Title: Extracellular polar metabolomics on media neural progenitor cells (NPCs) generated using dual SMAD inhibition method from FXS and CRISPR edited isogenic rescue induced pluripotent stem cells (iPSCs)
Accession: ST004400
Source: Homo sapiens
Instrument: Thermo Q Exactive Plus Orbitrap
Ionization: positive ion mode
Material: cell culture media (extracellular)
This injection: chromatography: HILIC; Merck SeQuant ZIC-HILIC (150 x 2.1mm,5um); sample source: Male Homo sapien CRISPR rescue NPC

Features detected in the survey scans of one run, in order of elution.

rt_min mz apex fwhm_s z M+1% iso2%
13.81 120.091 5.4e4 54 - - -
13.81 105.045 4.9e4 158 - - -
13.81 164.070 4.7e4 55 - - -
13.81 179.081 4.2e4 30 - - -
13.83 193.097 5.0e4 80 - - -
13.83 163.075 3.6e4 26 - - -
13.85 365.206 3.7e4 20 - - -
13.85 234.185 3.1e4 12 - - -
13.90 105.106 8.2e4 67 - - -
13.90 230.139 6.3e4 153 - - -
13.90 81.070 3.9e4 20 - - -
13.90 191.081 3.6e4 9 - - -
13.90 188.129 3.3e4 13 - - -
13.90 132.113 2.9e4 12 - - -
13.93 160.116 3.7e4 69 - - -
13.93 221.074 3.4e4 10 - - -
13.95 168.102 3.8e4 32 - - -
13.95 201.160 3.6e4 13 - - -
13.95 149.096 3.5e4 7 - - -
13.97 193.122 4.5e4 10 - - -
13.97 170.117 3.4e4 12 - - -
13.97 126.128 3.4e4 19 - - -
13.97 113.060 3.2e4 10 - - -
14.00 118.082 8.6e4 29 - - -
14.00 278.247 3.6e4 9 - - -
14.02 383.217 5.0e4 106 - - -
14.02 124.112 4.2e4 53 - - -
14.02 97.084 3.8e4 19 - - -
14.05 100.040 3.7e4 20 - - -
14.05 179.139 2.8e4 13 - - -
14.07 192.138 5.2e4 46 - - -
14.07 155.982 4.3e4 30 - - -
14.07 197.008 4.1e4 96 - - -
14.07 112.039 3.1e4 33 - - -
14.10 73.077 3.6e4 22 - - -
14.12 206.067 4.3e4 71 - - -
14.12 117.066 3.3e4 32 - - -
14.14 177.102 7.9e4 90 - - -
14.14 182.129 6.6e4 110 - - -
14.14 192.113 6.4e4 17 - - -
14.14 198.079 6.2e4 32 - - -
14.14 179.118 4.4e4 46 - - -
14.14 178.035 4.4e4 27 - - -
14.14 209.092 4.1e4 49 - - -
14.14 191.081 4.0e4 14 - - -
14.14 140.997 3.5e4 32 - - -
14.14 208.133 3.4e4 10 - - -
14.14 140.021 3.1e4 12 - - -
14.17 126.103 3.2e5 56 - - -
14.17 150.091 4.0e4 56 - - -
14.19 127.050 4.6e4 110 - - -
14.19 177.095 3.0e4 6 - - -
14.22 123.060 4.5e4 19 - - -
14.22 175.090 3.6e4 13 - - -
14.22 107.070 3.6e4 19 - - -
14.22 162.102 3.3e4 19 - - -
14.24 168.102 5.3e4 117 - - -
14.26 123.051 4.9e4 38 - - -
14.26 102.013 3.7e4 9 - - -
14.29 375.013 3.4e4 10 - - -
14.29 213.094 3.0e4 25 - - -
14.29 118.092 2.9e4 16 - - -
14.29 218.936 2.8e4 7 - - -
14.31 122.096 4.4e4 82 - - -
14.31 123.079 3.2e4 12 - - -
14.34 171.076 4.8e4 51 - - -
14.34 143.048 3.7e4 13 - - -
14.34 195.088 3.3e4 19 - - -
14.34 259.950 3.1e4 16 - - -
14.34 173.176 3.0e4 10 - - -
14.38 105.099 8.2e4 22 - - -
14.38 178.086 4.7e4 42 - - -
14.38 178.072 4.5e4 61 - - -
14.41 370.981 3.2e4 7 - - -
14.43 118.082 8.1e4 51 - - -
14.43 95.086 5.1e4 56 - - -
14.43 152.107 4.2e4 26 - - -
14.43 186.112 3.4e4 32 - - -
14.43 186.076 3.3e4 19 - - -
14.46 122.006 5.5e4 182 - - -
14.46 147.068 4.7e4 75 - - -
14.46 185.165 4.5e4 71 - - -
14.46 156.102 4.4e4 106 - - -
14.46 198.112 3.7e4 13 - - -
14.46 140.021 3.3e4 17 - - -
14.46 175.108 3.3e4 19 - - -
14.46 174.149 3.2e4 13 - - -
14.46 192.098 3.1e4 12 - - -
14.48 114.104 3.4e4 14 - - -
14.48 126.077 3.3e4 13 - - -
14.51 105.107 7.4e4 13 - - -
14.51 205.086 4.0e4 33 - - -
14.51 192.102 3.6e4 32 - - -
14.51 191.081 3.4e4 9 - - -
14.51 174.076 3.3e4 13 - - -
14.51 173.201 3.1e4 20 - - -
14.53 178.035 4.8e4 13 - - -
14.53 208.165 4.1e4 26 - - -
14.53 75.058 3.7e4 27 - - -
14.53 149.096 3.0e4 16 - - -
14.53 201.160 2.8e4 16 - - -
14.55 140.959 3.0e4 16 - - -
14.58 438.841 4.2e4 10 - - -
14.60 123.059 5.2e4 13 - - -
14.60 130.134 3.8e4 41 - - -
14.60 365.206 3.5e4 27 - - -
14.60 414.876 3.3e4 9 - - -
14.63 136.097 5.5e4 161 - - -
14.63 163.075 3.8e4 30 - - -
14.63 200.092 3.7e4 19 - - -
14.63 161.071 3.2e4 23 - - -
14.65 150.027 4.0e4 42 - - -
14.65 154.122 3.5e4 12 - - -
14.65 105.066 3.4e4 25 - - -
14.67 97.029 3.9e4 19 - - -
14.67 97.084 3.7e4 22 - - -
14.67 155.990 3.6e4 7 - - -
14.70 128.143 4.7e4 97 - - -
14.70 313.175 4.2e4 42 - - -
14.70 174.112 3.6e4 9 - - -
14.72 179.081 4.6e4 29 - - -
14.75 122.086 4.8e4 87 - - -
14.75 136.067 3.9e4 19 - - -
14.75 117.066 3.9e4 10 - - -
14.75 164.082 3.8e4 14 - - -
14.75 195.134 3.5e4 14 - - -
14.77 105.106 8.0e4 32 - - -
14.77 293.934 5.1e4 42 - - -
14.77 123.060 4.8e4 16 - - -
14.77 208.165 3.8e4 10 - - -
14.77 213.094 3.4e4 46 - - -
14.79 438.841 3.4e4 12 - - -
14.82 365.206 4.6e4 30 - - -
14.84 126.102 3.1e5 9 - - -
14.84 197.128 4.9e4 84 - - -
14.84 205.086 4.1e4 17 - - -
14.84 133.133 4.0e4 25 - - -
14.84 240.142 3.6e4 20 - - -
14.87 119.086 1.3e5 153 - - -
14.87 250.093 7.2e4 46 - - -
14.87 171.138 3.0e4 12 - - -
14.87 195.088 3.0e4 20 - - -
14.89 316.189 4.5e4 62 - - -
14.89 128.082 3.9e4 22 - - -
14.89 280.162 3.7e4 25 - - -
14.89 208.133 3.3e4 22 - - -
14.92 74.100 4.7e4 16 - - -
14.92 148.144 4.1e4 97 - - -
14.92 164.107 3.7e4 16 - - -
14.94 115.050 5.0e4 109 - - -
14.94 75.058 4.3e4 14 - - -
14.94 73.077 4.0e4 20 - - -
14.94 210.133 3.0e4 17 - - -
14.96 117.139 4.2e4 120 - - -
14.96 90.080 3.0e4 10 - - -
14.99 126.103 2.9e5 14 - - -
15.01 193.097 4.2e4 36 - - -
15.01 176.139 3.8e4 13 - - -
15.04 175.090 3.7e4 41 - - -
15.04 125.060 3.2e4 12 - - -
15.06 81.070 4.0e4 45 - - -
15.06 107.070 3.2e4 27 - - -
15.08 360.149 4.3e4 12 - - -
15.08 154.122 4.1e4 13 - - -
15.08 120.024 3.4e4 27 - - -
15.08 134.071 3.2e4 27 - - -
15.11 112.039 4.0e4 46 - - -
15.11 221.074 3.6e4 16 - - -
15.11 154.072 3.3e4 9 - - -
15.13 174.149 4.2e4 36 - - -
15.13 352.921 3.5e4 13 - - -
15.13 136.067 3.1e4 9 - - -
15.16 191.081 4.1e4 33 - - -
15.16 177.095 4.0e4 17 - - -
15.16 200.092 3.0e4 17 - - -
15.18 178.134 5.0e4 61 - - -
15.18 122.086 4.7e4 7 - - -
15.18 225.144 4.7e4 149 - - -
15.18 152.107 3.9e4 25 - - -
15.18 145.049 3.6e4 29 - - -
15.20 118.082 7.5e4 49 - - -
15.20 241.179 4.4e4 23 - - -
15.20 370.981 4.2e4 42 - - -
15.20 209.092 3.7e4 48 - - -
15.20 148.087 3.2e4 16 - - -
15.20 174.112 3.1e4 26 - - -
15.23 149.060 4.9e4 32 - - -
15.25 123.060 5.4e4 17 - - -
15.25 215.102 4.1e4 72 - - -
15.25 140.997 3.9e4 25 - - -
15.25 122.060 3.5e4 42 - - -
15.28 118.082 7.0e4 23 - - -
15.28 121.076 4.1e4 35 - - -
15.28 117.066 3.0e4 10 - - -
15.30 171.076 5.1e4 36 - - -
15.30 75.058 3.9e4 42 - - -
15.30 268.118 3.9e4 38 - - -
15.30 97.084 3.7e4 16 - - -
15.30 143.048 3.1e4 9 - - -
15.33 453.902 3.3e4 42 - - -
15.33 195.138 3.1e4 23 - - -
15.35 278.903 4.0e4 29 - - -
15.35 177.095 3.2e4 7 - - -
15.35 163.075 3.2e4 14 - - -
15.37 123.060 5.1e4 9 - - -
15.37 126.128 3.4e4 23 - - -
15.37 286.237 3.3e4 22 - - -
15.37 176.139 3.2e4 12 - - -
15.37 167.093 3.1e4 14 - - -
15.40 313.175 4.3e4 33 - - -
15.42 126.103 3.1e5 27 - - -
15.42 201.160 3.5e4 10 - - -
15.42 178.086 3.3e4 22 - - -
15.45 277.061 4.2e4 25 - - -
15.45 164.107 3.7e4 20 - - -
15.49 193.097 4.4e4 16 - - -
15.49 122.086 4.3e4 26 - - -
15.49 278.994 4.0e4 59 - - -
15.49 399.013 3.1e4 10 - - -
15.52 193.122 6.2e4 41 - - -
15.52 195.134 4.1e4 64 - - -
15.52 414.876 2.8e4 13 - - -
15.54 124.112 5.6e4 87 - - -
15.54 112.039 4.4e4 30 - - -
15.54 146.137 4.0e4 7 - - -
15.54 234.185 3.6e4 12 - - -
15.54 248.196 3.2e4 16 - - -
15.57 83.086 5.2e4 103 - - -
15.57 360.149 4.5e4 29 - - -
15.57 163.075 3.3e4 16 - - -
15.57 198.079 3.3e4 10 - - -
15.57 97.084 3.3e4 10 - - -
15.59 118.082 7.9e4 39 - - -
15.59 194.093 4.7e4 17 - - -
15.61 233.914 6.1e4 61 - - -
15.61 250.176 5.3e4 35 - - -
15.61 147.055 3.6e4 28 - - -
15.61 221.074 3.5e4 14 - - -
15.61 88.080 3.4e4 12 - - -
15.64 178.134 4.3e4 14 - - -
15.64 147.168 3.1e4 17 - - -
15.66 164.070 4.4e4 85 - - -
15.69 195.088 4.2e4 9 - - -
15.69 171.138 3.7e4 25 - - -
15.69 153.091 3.3e4 22 - - -
15.71 107.070 4.2e4 41 - - -
15.71 133.133 3.6e4 38 - - -
15.74 148.087 4.0e4 17 - - -
15.74 313.933 3.3e4 9 - - -
15.76 130.134 4.3e4 13 - - -
15.78 126.102 3.1e5 12 - - -
15.78 123.051 5.7e4 59 - - -
15.78 147.984 4.6e4 38 - - -
15.78 148.144 3.4e4 23 - - -
15.78 71.061 3.2e4 10 - - -
15.78 248.196 3.2e4 12 - - -
15.81 185.128 5.8e4 132 - - -
15.81 122.096 4.3e4 72 - - -
15.81 149.096 4.1e4 14 - - -
15.81 178.086 3.8e4 14 - - -
15.81 186.112 3.5e4 33 - - -
15.83 103.956 5.6e4 81 - - -
15.83 137.107 3.9e4 29 - - -
15.83 179.081 3.5e4 22 - - -
15.83 375.997 3.2e4 20 - - -
15.86 128.082 4.4e4 42 - - -
15.88 157.028 4.1e4 62 - - -
15.90 123.060 5.7e4 23 - - -
15.90 312.944 4.7e4 19 - - -
15.90 338.908 4.5e4 80 - - -
15.90 122.086 4.4e4 22 - - -
15.90 193.097 3.9e4 33 - - -
15.90 175.108 3.8e4 48 - - -
15.90 126.128 3.3e4 35 - - -
15.93 162.112 8.7e4 30 - - -
15.93 118.082 7.3e4 43 - - -
15.93 177.102 6.3e4 32 - - -
15.93 194.129 5.6e4 30 - - -
15.93 149.013 5.4e4 61 - - -
15.93 197.128 4.9e4 22 - - -
15.93 235.913 4.5e4 56 - - -
15.93 316.190 3.9e4 26 - - -
15.93 201.160 3.8e4 32 - - -
15.93 142.142 3.2e4 17 - - -
15.93 208.133 3.1e4 22 - - -
15.95 215.102 4.3e4 14 - - -
15.95 163.144 4.0e4 16 - - -
15.95 172.169 3.9e4 9 - - -
15.95 121.076 3.6e4 20 - - -
15.95 73.077 3.5e4 12 - - -
15.95 90.080 3.4e4 12 - - -
15.95 146.137 3.3e4 12 - - -
15.98 153.091 4.2e4 10 - - -
15.98 370.981 3.6e4 7 - - -
16.00 100.025 3.3e4 16 - - -
16.02 186.076 4.9e4 25 - - -
16.02 268.118 3.8e4 29 - - -
16.05 124.112 4.5e4 32 - - -
16.05 375.997 3.5e4 23 - - -
16.05 313.175 3.5e4 22 - - -
16.07 105.099 7.4e4 22 - - -
16.07 317.934 5.8e4 174 - - -
16.07 122.060 4.2e4 23 - - -
16.07 152.107 3.9e4 29 - - -
16.07 154.122 3.3e4 16 - - -
16.10 178.134 4.6e4 17 - - -
16.10 453.902 4.4e4 49 - - -
16.10 173.201 3.7e4 12 - - -
16.10 285.181 3.6e4 13 - - -
16.10 132.113 3.1e4 7 - - -
16.10 265.111 2.8e4 10 - - -
16.12 125.060 3.6e4 19 - - -
16.12 198.112 3.5e4 22 - - -
16.15 97.084 4.1e4 13 - - -
16.15 212.105 4.1e4 7 - - -
16.15 277.061 3.8e4 16 - - -
16.15 182.129 3.7e4 17 - - -
16.17 179.139 3.3e4 16 - - -
16.17 148.144 3.2e4 14 - - -
16.19 178.086 3.3e4 9 - - -
16.22 157.028 3.9e4 10 - - -
16.22 85.029 3.2e4 9 - - -
16.24 248.112 3.7e4 10 - - -
16.24 174.112 3.5e4 14 - - -
16.24 278.995 3.1e4 9 - - -
16.27 161.092 3.4e4 12 - - -
16.29 148.087 3.3e4 16 - - -
16.31 184.097 3.2e4 12 - - -
16.34 134.071 3.8e4 19 - - -
